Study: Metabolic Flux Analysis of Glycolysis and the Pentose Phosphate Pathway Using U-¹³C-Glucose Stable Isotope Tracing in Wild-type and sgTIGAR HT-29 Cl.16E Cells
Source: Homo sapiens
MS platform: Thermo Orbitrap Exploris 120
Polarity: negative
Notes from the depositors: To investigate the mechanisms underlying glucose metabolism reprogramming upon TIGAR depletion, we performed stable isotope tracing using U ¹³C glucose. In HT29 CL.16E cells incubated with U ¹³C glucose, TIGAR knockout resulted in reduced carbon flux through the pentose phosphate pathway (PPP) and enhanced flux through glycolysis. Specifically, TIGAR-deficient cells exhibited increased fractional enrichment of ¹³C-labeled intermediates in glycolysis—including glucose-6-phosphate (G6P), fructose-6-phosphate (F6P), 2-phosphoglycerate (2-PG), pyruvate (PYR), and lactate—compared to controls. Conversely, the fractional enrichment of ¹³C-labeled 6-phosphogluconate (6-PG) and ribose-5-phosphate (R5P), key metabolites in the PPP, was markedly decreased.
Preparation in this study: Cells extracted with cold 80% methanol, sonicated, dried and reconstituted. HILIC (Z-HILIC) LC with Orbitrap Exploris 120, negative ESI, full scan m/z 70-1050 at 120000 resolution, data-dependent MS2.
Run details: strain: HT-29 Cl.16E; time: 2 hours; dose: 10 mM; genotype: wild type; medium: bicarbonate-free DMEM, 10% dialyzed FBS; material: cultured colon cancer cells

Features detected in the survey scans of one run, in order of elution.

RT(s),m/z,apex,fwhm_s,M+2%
234,92.034,7.5e5,3,-
234,159.965,4.8e5,15,-
234,119.017,4.6e5,4,-
234,85.029,4.3e5,3,-
234,259.023,2.0e5,2,-
234,181.072,1.9e5,3,-
234,221.031,9.9e5,3,-
234,113.024,7.4e5,1,-
234,161.046,7.4e5,3,-
234,399.151,3.8e5,2,-
234,311.098,3.3e5,2,-
234,118.041,2.8e5,2,-
234,71.014,2.8e5,2,-
234,167.066,2.6e5,4,-
234,298.130,1.9e5,4,-
234,112.052,4.6e5,13,-
234,203.023,2.3e5,23,-
234,752.840,1.7e5,7,44
234,347.075,4.3e5,3,31
234,209.155,2.7e5,15,-
234,235.974,2.4e5,8,-
235,83.025,2.4e5,15,-
235,116.973,4.6e5,3,-
236,654.863,1.9e5,9,-
237,130.087,6.4e5,4,-
237,132.946,4.4e5,2,-
238,242.044,5.7e5,3,-
238,132.030,3.2e5,3,-
238,116.973,5.6e5,3,-
238,162.940,2.6e5,11,-
238,201.026,1.3e6,16,-
239,135.921,1.7e5,8,-
239,173.057,6.8e5,3,-
239,217.003,6.5e5,29,-
240,105.019,2.5e5,4,-
240,116.973,6.0e5,3,-
240,154.947,3.0e5,8,-
240,172.958,2.1e5,8,-
241,118.051,5.1e5,3,-
241,143.991,4.2e5,7,-
